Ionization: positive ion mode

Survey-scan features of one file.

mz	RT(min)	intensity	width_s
608.627	15.63	5.5e1	5
496.487	15.63	4.8e1	8
549.527	15.63	3.0e1	5
661.658	15.63	2.7e1	5
500.512	15.63	1.8e1	7
102.091	15.63	1.4e1	9
512.522	15.64	3.9e1	7
555.571	15.64	3.5e1	11
672.635	15.64	2.9e1	6
645.615	15.64	2.5e1	6
587.549	15.64	2.4e1	9
527.545	15.64	2.2e1	4
492.447	15.64	2.0e1	5
101.968	15.64	1.6e1	4
576.551	15.64	7.1e1	7
646.638	15.64	4.3e1	14
630.605	15.64	4.2e1	19
535.509	15.64	3.4e1	6
529.262	15.64	2.0e1	5
391.298	15.64	1.6e1	6
582.603	15.65	5.6e1	15
650.659	15.65	5.3e1	9
182.964	15.65	5.0e1	10
593.586	15.65	4.5e1	12
579.576	15.65	4.3e1	5
614.557	15.65	4.2e1	4
607.610	15.65	3.6e1	9
512.516	15.65	3.5e1	4
521.484	15.65	2.5e1	8
302.978	15.65	1.9e1	6
604.585	15.66	6.2e1	7
596.609	15.66	5.5e1	6
623.631	15.66	4.7e1	9
563.534	15.66	4.3e1	4
586.552	15.66	3.9e1	5
676.683	15.66	3.8e1	7
314.284	15.66	3.7e1	4
449.275	15.66	3.6e1	14
498.516	15.66	3.5e1	3
165.996	15.66	2.6e1	7
682.662	15.66	1.8e1	5
612.542	15.66	1.7e1	4
622.639	15.67	5.8e1	5
508.276	15.67	5.3e1	4
605.579	15.67	5.0e1	7
551.538	15.67	4.4e1	4
245.890	15.67	3.5e1	4
470.472	15.67	2.3e1	3
600.559	15.68	3.8e1	8
520.495	15.68	3.2e1	5
677.676	15.68	2.4e1	7
667.691	15.68	2.0e1	5
429.415	15.69	3.8e1	6
494.478	15.69	3.0e1	5
532.486	15.69	3.0e1	11
633.628	15.69	2.8e1	4
499.508	15.69	1.9e1	5
399.313	15.69	1.9e1	7
754.711	15.69	1.5e1	7
534.511	15.69	4.2e1	6
690.694	15.69	3.5e1	4
528.425	15.69	1.7e1	5
533.501	15.69	1.4e1	4
664.673	15.70	4.4e1	8
574.540	15.70	4.3e1	7
485.283	15.70	2.5e1	5
165.992	15.70	2.4e1	4
641.594	15.70	2.1e1	6
543.220	15.70	2.0e1	5
456.470	15.70	1.5e1	6
548.524	15.71	6.9e1	31
523.507	15.71	2.8e1	4
528.556	15.71	2.6e1	6
629.598	15.71	2.2e1	4
679.700	15.71	2.0e1	4
759.561	15.71	2.0e1	5
495.484	15.71	1.8e1	5
536.530	15.72	5.6e1	6
365.282	15.72	2.2e1	4
545.469	15.72	2.0e1	4
454.436	15.72	1.6e1	4
638.658	15.73	4.8e1	3
600.550	15.73	3.8e1	3
758.569	15.73	3.8e1	11
619.601	15.73	3.4e1	19
482.473	15.73	3.1e1	3
656.626	15.73	3.0e1	13
146.979	15.73	2.7e1	6
102.134	15.73	1.6e1	10
110.021	15.73	1.5e1	11
554.573	15.74	6.5e1	8
610.626	15.74	5.5e1	5
581.581	15.74	3.9e1	9
688.677	15.74	3.6e1	11
645.610	15.74	3.4e1	12
314.279	15.74	3.3e1	6
604.581	15.75	6.6e1	4
568.585	15.75	6.6e1	7
590.570	15.75	6.4e1	17
634.639	15.75	4.6e1	5
841.543	15.75	2.7e1	4
668.628	15.75	1.9e1	2
701.666	15.75	1.4e1	4
572.525	15.75	4.1e1	5
357.269	15.75	2.0e1	4
489.354	15.75	1.8e1	2
720.732	15.75	1.6e1	8
658.495	15.75	1.4e1	4
540.546	15.76	6.2e1	6
560.518	15.76	4.5e1	10
138.977	15.76	1.7e1	5
618.602	15.77	6.9e1	7
663.663	15.77	3.7e1	9
365.275	15.77	2.8e1	4
573.516	15.77	2.6e1	3
626.568	15.77	2.4e1	3
513.526	15.77	2.1e1	5
622.634	15.78	6.9e1	4
568.592	15.78	6.3e1	3
596.617	15.78	5.9e1	6
650.658	15.78	5.0e1	3
678.702	15.78	3.9e1	7
614.579	15.78	3.6e1	5
525.521	15.78	3.4e1	5
649.649	15.78	3.1e1	5
714.689	15.78	2.5e1	7
497.487	15.78	2.1e1	5
712.673	15.78	1.6e1	3
243.890	15.79	7.1e1	19
574.535	15.79	5.3e1	5
553.551	15.79	4.9e1	9
614.560	15.79	3.8e1	7
186.987	15.79	3.1e1	4
653.675	15.79	2.9e1	3
629.594	15.79	2.7e1	3
484.497	15.79	2.6e1	5
640.688	15.79	2.0e1	5
341.270	15.79	1.6e1	6
354.198	15.80	6.1e1	4
624.646	15.80	6.0e1	9
595.614	15.80	3.8e1	8
245.883	15.80	2.8e1	6
684.654	15.80	2.4e1	5
584.607	15.80	2.3e1	4
643.582	15.80	2.1e1	4
627.534	15.80	2.1e1	4
470.483	15.80	2.0e1	9
928.255	15.80	1.8e1	8
465.262	15.80	1.5e1	6
717.682	15.80	1.5e1	3
602.566	15.80	5.6e1	8
610.630	15.80	5.5e1	4
644.607	15.80	5.2e1	16
512.522	15.80	4.3e1	16
617.579	15.80	3.7e1	10
635.622	15.80	3.4e1	5
535.500	15.80	3.1e1	7
661.649	15.80	3.0e1	11
700.673	15.80	2.9e1	5
532.478	15.80	2.5e1	6
624.635	15.81	5.4e1	4
600.557	15.81	4.6e1	5
633.621	15.81	4.1e1	3
587.538	15.81	3.2e1	6
223.993	15.81	2.8e1	4
559.502	15.81	2.0e1	5
634.630	15.82	6.4e1	6
522.508	15.82	5.6e1	17
526.544	15.82	4.5e1	4
537.527	15.82	3.4e1	4
542.568	15.82	2.9e1	10
438.398	15.82	1.5e1	5
562.541	15.83	6.9e1	20
621.620	15.83	4.4e1	7
546.505	15.83	3.7e1	13
659.615	15.83	3.0e1	3
597.596	15.83	2.9e1	4
698.650	15.83	2.6e1	9
730.721	15.83	2.0e1	7
619.603	15.84	4.7e1	9
680.684	15.84	3.4e1	5
715.212	15.84	1.9e1	4
732.732	15.84	1.7e1	4
524.520	15.85	6.4e1	44
551.539	15.85	4.2e1	9
647.629	15.85	3.7e1	14
629.584	15.85	2.3e1	3
679.695	15.85	2.3e1	8
691.703	15.85	2.3e1	6
486.513	15.85	1.5e1	3
616.587	15.86	6.6e1	33
623.622	15.86	4.2e1	6
637.652	15.86	3.9e1	8
694.743	15.86	1.5e1	5
648.646	15.86	6.6e1	14
565.561	15.86	4.8e1	6
609.615	15.86	4.8e1	9
558.515	15.86	3.3e1	5
598.526	15.86	2.8e1	5
145.960	15.86	2.8e1	5
